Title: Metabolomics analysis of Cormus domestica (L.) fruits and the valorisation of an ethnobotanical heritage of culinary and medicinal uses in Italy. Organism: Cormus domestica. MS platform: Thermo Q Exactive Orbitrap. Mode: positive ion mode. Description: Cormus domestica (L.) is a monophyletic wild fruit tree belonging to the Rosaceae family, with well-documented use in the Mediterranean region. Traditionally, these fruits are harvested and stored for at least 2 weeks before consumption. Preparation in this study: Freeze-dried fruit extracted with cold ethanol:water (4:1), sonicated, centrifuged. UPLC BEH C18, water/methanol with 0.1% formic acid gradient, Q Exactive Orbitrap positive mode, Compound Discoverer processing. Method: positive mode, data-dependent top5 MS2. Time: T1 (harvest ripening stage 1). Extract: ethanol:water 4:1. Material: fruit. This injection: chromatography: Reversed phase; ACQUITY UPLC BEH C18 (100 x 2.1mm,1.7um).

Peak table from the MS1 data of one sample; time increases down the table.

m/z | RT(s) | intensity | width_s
313.068 | 255 | 4.1e6 | 3
139.039 | 255 | 2.7e6 | 5
297.131 | 255 | 1.5e6 | 5
146.980 | 255 | 7.8e5 | 51
207.063 | 256 | 1.3e6 | 4
153.055 | 256 | 7.0e5 | 11
318.095 | 257 | 6.1e6 | 4
283.115 | 257 | 5.8e6 | 4
317.121 | 257 | 4.4e6 | 3
313.139 | 257 | 3.2e6 | 4
144.982 | 257 | 1.5e6 | 42
278.160 | 257 | 1.4e6 | 4
312.165 | 257 | 7.8e5 | 3
306.191 | 257 | 7.0e5 | 4
371.167 | 257 | 6.1e5 | 4
299.089 | 257 | 5.8e5 | 7
299.147 | 257 | 5.6e5 | 3
365.121 | 258 | 6.8e6 | 3
123.044 | 258 | 2.9e6 | 5
360.165 | 258 | 2.0e6 | 3
115.039 | 258 | 1.7e6 | 9
143.034 | 258 | 1.4e6 | 4
163.075 | 258 | 1.1e6 | 4
133.065 | 258 | 1.0e6 | 5
253.141 | 259 | 1.8e6 | 4
239.125 | 259 | 1.7e6 | 4
473.105 | 259 | 6.4e6 | 3
153.091 | 259 | 6.2e6 | 4
171.102 | 259 | 4.4e6 | 3
271.060 | 259 | 4.0e6 | 3
125.096 | 259 | 3.6e6 | 4
188.128 | 259 | 2.0e6 | 3
451.123 | 259 | 1.9e6 | 3
235.094 | 259 | 1.8e6 | 4
216.159 | 259 | 1.3e6 | 3
243.065 | 259 | 1.2e6 | 3
155.070 | 259 | 1.1e6 | 9
358.270 | 259 | 7.7e5 | 3
230.139 | 259 | 5.8e5 | 3
225.110 | 260 | 4.3e6 | 4
127.075 | 260 | 1.6e6 | 8
220.154 | 260 | 8.5e5 | 3
219.063 | 260 | 8.0e5 | 3
237.073 | 260 | 7.7e5 | 8
265.105 | 261 | 3.1e6 | 4
115.039 | 261 | 1.6e6 | 7
277.152 | 261 | 1.2e6 | 3
260.149 | 261 | 6.3e5 | 5
167.070 | 261 | 5.3e5 | 13
137.980 | 261 | 5.0e5 | 317
271.115 | 262 | 6.3e6 | 4
349.183 | 262 | 5.1e6 | 4
245.186 | 262 | 1.8e6 | 3
309.131 | 262 | 1.6e6 | 6
135.982 | 262 | 1.2e6 | 218
185.081 | 262 | 1.1e6 | 4
327.201 | 262 | 1.1e6 | 4
344.228 | 262 | 1.1e6 | 4
253.068 | 262 | 5.8e5 | 4
389.178 | 263 | 4.8e6 | 4
281.136 | 263 | 3.4e6 | 3
290.160 | 263 | 2.5e6 | 3
353.084 | 263 | 2.5e6 | 4
227.126 | 263 | 2.0e6 | 6
347.131 | 263 | 1.7e6 | 3
187.133 | 263 | 1.7e6 | 4
363.162 | 263 | 1.4e6 | 5
273.133 | 263 | 1.0e6 | 3
318.191 | 263 | 1.0e6 | 3
248.149 | 263 | 5.5e5 | 4
253.105 | 264 | 4.2e6 | 6
183.102 | 264 | 3.1e6 | 17
165.090 | 264 | 2.1e6 | 8
436.218 | 264 | 1.7e6 | 3
137.060 | 264 | 1.7e6 | 6
361.147 | 264 | 1.5e6 | 3
377.142 | 264 | 1.0e6 | 7
403.157 | 264 | 8.2e5 | 7
377.084 | 264 | 7.4e5 | 3
239.089 | 264 | 4.6e6 | 7
234.133 | 264 | 1.3e6 | 6
389.142 | 264 | 1.1e6 | 3
470.370 | 264 | 1.1e6 | 3
355.102 | 264 | 5.2e5 | 6
185.115 | 265 | 6.2e6 | 4
195.099 | 265 | 1.6e6 | 7
262.165 | 265 | 1.5e6 | 4
127.112 | 265 | 1.5e6 | 4
145.122 | 265 | 1.3e6 | 4
245.138 | 265 | 1.3e6 | 4
129.091 | 265 | 1.2e6 | 7
290.196 | 265 | 1.1e6 | 3
283.094 | 265 | 8.6e5 | 3
257.099 | 265 | 5.4e5 | 7
199.094 | 266 | 2.3e6 | 4
183.063 | 266 | 9.2e5 | 5
231.113 | 266 | 9.1e5 | 3
134.996 | 267 | 3.9e6 | 11
337.092 | 267 | 2.7e6 | 3
245.186 | 267 | 2.6e6 | 3
359.074 | 267 | 1.4e6 | 3
127.075 | 267 | 1.0e6 | 7
229.105 | 267 | 8.9e5 | 4
354.118 | 267 | 7.6e5 | 3
147.044 | 268 | 2.8e6 | 3
239.125 | 268 | 1.6e6 | 4
339.107 | 268 | 1.4e6 | 3
293.147 | 268 | 1.1e6 | 5
143.107 | 268 | 1.1e6 | 4
361.089 | 268 | 9.6e5 | 3
210.118 | 268 | 8.1e5 | 19
241.104 | 268 | 7.2e5 | 10
271.152 | 268 | 7.0e5 | 4
325.173 | 268 | 6.0e5 | 4
271.165 | 268 | 5.5e5 | 5
420.186 | 268 | 6.3e6 | 3
115.039 | 268 | 1.7e6 | 14
373.183 | 268 | 1.4e6 | 4
487.112 | 268 | 5.8e5 | 3
221.057 | 268 | 5.3e5 | 3
205.083 | 269 | 3.7e6 | 4
165.091 | 269 | 1.7e6 | 10
225.109 | 269 | 1.2e6 | 5
455.152 | 269 | 5.3e5 | 4
211.094 | 270 | 5.7e6 | 4
351.105 | 270 | 5.7e6 | 4
346.150 | 270 | 1.9e6 | 4
403.157 | 270 | 1.8e6 | 4
155.107 | 270 | 1.5e6 | 15
281.100 | 271 | 2.5e6 | 3
341.157 | 271 | 1.5e6 | 7
435.184 | 271 | 1.3e6 | 3
213.110 | 271 | 1.1e6 | 4
281.136 | 271 | 9.7e5 | 5
264.196 | 272 | 3.8e6 | 3
123.044 | 272 | 1.6e6 | 8
321.131 | 272 | 5.7e5 | 7
389.178 | 273 | 2.2e6 | 4
183.063 | 273 | 1.7e6 | 4
291.120 | 273 | 1.5e6 | 4
367.136 | 273 | 9.1e5 | 4
157.086 | 273 | 5.1e5 | 6
134.996 | 273 | 4.0e6 | 4
193.050 | 273 | 2.7e6 | 3
337.092 | 273 | 2.6e6 | 3
233.042 | 273 | 1.7e6 | 3
163.039 | 273 | 1.5e6 | 4
359.074 | 273 | 1.3e6 | 3
228.087 | 273 | 1.1e6 | 3
521.220 | 274 | 3.4e6 | 3
287.089 | 274 | 1.2e6 | 3
294.191 | 274 | 1.2e6 | 3
197.078 | 274 | 1.1e6 | 5
189.112 | 274 | 8.2e5 | 4
197.117 | 274 | 7.9e5 | 5
499.238 | 274 | 7.8e5 | 2
299.110 | 274 | 5.9e5 | 5
261.112 | 275 | 5.7e6 | 3
211.130 | 275 | 3.7e6 | 3
319.115 | 275 | 2.7e6 | 3
278.160 | 275 | 2.5e6 | 5
153.127 | 275 | 2.4e6 | 3
362.241 | 275 | 2.3e6 | 3
306.191 | 275 | 1.8e6 | 5
143.034 | 275 | 1.4e6 | 19
299.089 | 275 | 1.1e6 | 4
217.122 | 275 | 9.6e5 | 3
340.259 | 275 | 9.2e5 | 3
314.159 | 275 | 8.2e5 | 3
243.123 | 275 | 6.8e5 | 6
187.133 | 276 | 2.2e6 | 7
201.112 | 276 | 5.6e5 | 7
207.099 | 277 | 4.9e6 | 13
185.117 | 277 | 1.5e6 | 13
128.143 | 277 | 9.5e5 | 6
258.134 | 277 | 5.0e5 | 6
146.154 | 277 | 6.2e6 | 4
279.121 | 277 | 2.1e6 | 6
297.131 | 277 | 1.9e6 | 6
285.131 | 277 | 1.5e6 | 6
371.167 | 277 | 7.2e5 | 5
257.138 | 277 | 5.5e5 | 4
295.115 | 278 | 6.4e6 | 3
123.117 | 278 | 6.3e6 | 19
215.125 | 278 | 4.5e6 | 18
177.112 | 278 | 3.5e6 | 4
277.105 | 278 | 1.6e6 | 3
335.134 | 278 | 1.6e6 | 4
290.160 | 278 | 1.3e6 | 3
169.050 | 278 | 9.9e5 | 6
247.094 | 278 | 6.5e5 | 5
318.191 | 278 | 6.3e5 | 3
345.152 | 278 | 5.2e5 | 6
159.101 | 279 | 5.8e6 | 4
169.122 | 279 | 2.9e6 | 20
370.171 | 279 | 2.8e6 | 4
225.148 | 279 | 1.3e6 | 4
135.117 | 279 | 1.2e6 | 4
387.201 | 280 | 4.6e6 | 3
183.065 | 280 | 3.3e6 | 4
541.225 | 280 | 2.1e6 | 3
149.096 | 280 | 1.3e6 | 4
161.132 | 280 | 8.4e5 | 3
189.127 | 280 | 8.3e5 | 3
163.112 | 280 | 7.9e5 | 4
95.085 | 280 | 6.6e5 | 20
119.085 | 280 | 5.6e5 | 6
393.209 | 281 | 5.5e6 | 3
255.120 | 281 | 3.9e6 | 4
469.168 | 281 | 3.5e6 | 4
294.191 | 281 | 2.6e6 | 4
278.160 | 281 | 2.2e6 | 3
388.254 | 281 | 2.1e6 | 3
287.089 | 281 | 1.8e6 | 3
306.191 | 281 | 1.7e6 | 4
464.213 | 281 | 1.6e6 | 3
407.189 | 281 | 1.6e6 | 3
421.168 | 281 | 1.3e6 | 4
371.227 | 281 | 1.2e6 | 3
299.089 | 281 | 9.4e5 | 3
402.233 | 281 | 7.3e5 | 3
266.160 | 281 | 5.4e5 | 3
245.186 | 281 | 6.4e6 | 3
416.213 | 281 | 6.8e5 | 4
251.089 | 282 | 5.1e6 | 3
193.050 | 282 | 4.2e6 | 3
377.084 | 282 | 3.0e6 | 3
355.102 | 282 | 1.5e6 | 3
378.236 | 282 | 1.4e6 | 5
356.254 | 282 | 1.2e6 | 5
410.262 | 282 | 1.2e6 | 5
209.153 | 282 | 1.2e6 | 9
274.165 | 282 | 8.2e5 | 3
246.134 | 282 | 7.7e5 | 3
177.055 | 282 | 5.4e5 | 6
211.130 | 283 | 3.9e6 | 3
153.127 | 283 | 2.1e6 | 3
244.154 | 283 | 1.1e6 | 5
272.186 | 283 | 9.8e5 | 6
277.105 | 284 | 3.5e6 | 4
272.149 | 284 | 1.0e6 | 4
325.139 | 284 | 9.4e5 | 3
471.184 | 285 | 5.4e6 | 3
287.149 | 285 | 2.0e6 | 3
221.115 | 285 | 1.6e6 | 7
263.089 | 285 | 1.0e6 | 5
213.109 | 286 | 2.7e6 | 4
411.199 | 286 | 1.8e6 | 3
389.217 | 286 | 1.2e6 | 3
134.996 | 286 | 4.9e6 | 12
353.157 | 286 | 2.4e6 | 4
136.989 | 286 | 2.2e6 | 200
227.089 | 286 | 1.6e6 | 5
373.183 | 286 | 1.1e6 | 6
469.132 | 287 | 2.3e6 | 3
229.104 | 287 | 1.4e6 | 3
235.094 | 288 | 2.2e6 | 4
259.071 | 288 | 1.6e6 | 6
334.222 | 288 | 1.0e6 | 3
281.136 | 288 | 9.7e5 | 31
265.105 | 289 | 3.1e6 | 5
181.083 | 289 | 2.2e6 | 17
253.141 | 289 | 1.2e6 | 4
260.149 | 289 | 7.5e5 | 5
191.068 | 290 | 5.5e6 | 4
269.136 | 290 | 4.7e6 | 4
109.065 | 290 | 2.4e6 | 5
278.160 | 290 | 2.3e6 | 3
306.191 | 290 | 1.8e6 | 3
204.123 | 290 | 9.5e5 | 4
299.089 | 290 | 7.8e5 | 3
527.173 | 290 | 7.1e5 | 4
232.154 | 290 | 7.1e5 | 5
345.116 | 290 | 4.3e6 | 4
277.105 | 290 | 3.4e6 | 3
340.160 | 290 | 2.7e6 | 4
475.179 | 290 | 1.6e6 | 6
231.050 | 290 | 1.5e6 | 4
293.136 | 290 | 1.4e6 | 8
173.057 | 290 | 9.7e5 | 3
371.167 | 290 | 8.4e5 | 4
291.120 | 290 | 8.0e5 | 3
300.180 | 290 | 6.2e5 | 3
505.225 | 290 | 6.2e5 | 5
252.087 | 291 | 1.3e6 | 4
183.062 | 291 | 8.2e5 | 5
227.089 | 292 | 2.1e6 | 3
139.075 | 293 | 4.3e6 | 4
211.133 | 293 | 3.7e6 | 5
285.131 | 293 | 3.1e6 | 6
279.120 | 293 | 2.8e6 | 3
167.107 | 293 | 2.8e6 | 5
111.080 | 293 | 2.7e6 | 5
274.201 | 293 | 2.3e6 | 4
125.096 | 293 | 2.1e6 | 4
297.131 | 293 | 2.1e6 | 11
244.154 | 293 | 1.9e6 | 4
409.110 | 293 | 1.6e6 | 3
230.175 | 293 | 1.5e6 | 4
163.039 | 293 | 1.2e6 | 4
193.086 | 293 | 1.2e6 | 3
404.155 | 293 | 9.2e5 | 3
193.122 | 293 | 7.2e5 | 4
255.084 | 293 | 6.6e5 | 3
199.096 | 293 | 5.4e5 | 5
223.094 | 294 | 3.6e6 | 5
246.170 | 294 | 1.9e6 | 4
155.107 | 294 | 1.4e6 | 36
383.133 | 294 | 1.3e6 | 3
405.115 | 294 | 1.2e6 | 3
167.070 | 294 | 9.1e5 | 11
229.143 | 294 | 9.1e5 | 4
229.086 | 294 | 9.0e5 | 4
147.117 | 294 | 8.9e5 | 4
201.112 | 294 | 6.7e5 | 4
249.110 | 295 | 4.3e6 | 6
239.089 | 295 | 3.0e6 | 11
305.066 | 295 | 1.2e6 | 3
116.107 | 295 | 1.2e6 | 5
411.199 | 295 | 8.4e5 | 3
297.167 | 295 | 7.1e5 | 5
253.141 | 295 | 2.9e6 | 4
211.094 | 295 | 2.6e6 | 4
253.105 | 295 | 2.3e6 | 12
273.131 | 295 | 8.4e5 | 4
283.152 | 295 | 6.7e5 | 5
207.063 | 295 | 6.5e5 | 3
437.236 | 296 | 5.1e6 | 3
246.134 | 296 | 2.0e6 | 3
229.107 | 296 | 1.7e6 | 3
235.094 | 296 | 1.1e6 | 3
181.029 | 296 | 8.8e5 | 197
263.125 | 296 | 6.1e5 | 5
311.194 | 297 | 2.1e6 | 3
491.210 | 297 | 1.5e6 | 3
162.991 | 297 | 1.3e6 | 131
451.215 | 297 | 1.2e6 | 3
465.194 | 297 | 9.6e5 | 3
123.044 | 297 | 7.8e5 | 19
460.239 | 297 | 7.3e5 | 3
134.996 | 298 | 5.1e6 | 9
114.091 | 298 | 4.9e6 | 4
227.089 | 298 | 1.9e6 | 4
279.170 | 298 | 1.0e6 | 3
169.050 | 298 | 6.0e5 | 19
353.157 | 299 | 1.3e6 | 4
170.117 | 299 | 6.4e6 | 4
251.125 | 299 | 5.5e6 | 4
294.191 | 299 | 3.5e6 | 4
277.105 | 299 | 2.4e6 | 4
255.121 | 299 | 2.3e6 | 4
211.133 | 299 | 1.7e6 | 4
287.089 | 299 | 1.3e6 | 4
291.120 | 299 | 1.1e6 | 6
142.123 | 299 | 1.1e6 | 4
181.122 | 299 | 1.1e6 | 5
266.160 | 299 | 1.1e6 | 4
202.144 | 299 | 1.0e6 | 4
165.091 | 299 | 9.5e5 | 16
219.099 | 299 | 6.6e5 | 3
400.218 | 300 | 4.2e6 | 4
188.128 | 300 | 3.8e6 | 4
274.165 | 300 | 2.9e6 | 9
115.039 | 300 | 1.8e6 | 24
221.115 | 300 | 1.0e6 | 4
375.199 | 300 | 9.4e5 | 4
593.221 | 300 | 8.4e5 | 3
209.078 | 301 | 2.0e6 | 4
302.196 | 301 | 1.9e6 | 6
127.075 | 301 | 1.9e6 | 5
187.097 | 301 | 1.3e6 | 6
257.138 | 301 | 1.2e6 | 5
149.060 | 301 | 7.8e5 | 3
245.092 | 302 | 2.5e6 | 4
130.065 | 302 | 1.5e6 | 3
273.087 | 302 | 1.5e6 | 3
375.050 | 302 | 1.4e6 | 3
329.053 | 302 | 1.0e6 | 3
335.062 | 302 | 7.0e5 | 3
188.070 | 302 | 5.9e5 | 3
257.172 | 302 | 5.9e5 | 5
376.035 | 302 | 5.6e5 | 3
257.042 | 303 | 1.6e6 | 11
111.117 | 303 | 1.6e6 | 4
195.065 | 303 | 9.6e5 | 5
288.181 | 303 | 7.1e5 | 11
273.076 | 303 | 6.4e5 | 4
177.055 | 303 | 5.0e5 | 9
313.162 | 303 | 6.2e6 | 4
563.210 | 303 | 4.1e6 | 6
371.168 | 303 | 2.4e6 | 4
267.168 | 303 | 1.0e6 | 4
187.133 | 303 | 9.3e5 | 5
331.154 | 303 | 9.3e5 | 4
308.207 | 303 | 6.2e5 | 5
285.131 | 304 | 5.7e6 | 4
251.125 | 304 | 5.6e6 | 4
307.115 | 304 | 2.8e6 | 4
207.138 | 304 | 8.5e5 | 6
302.160 | 304 | 8.1e5 | 4
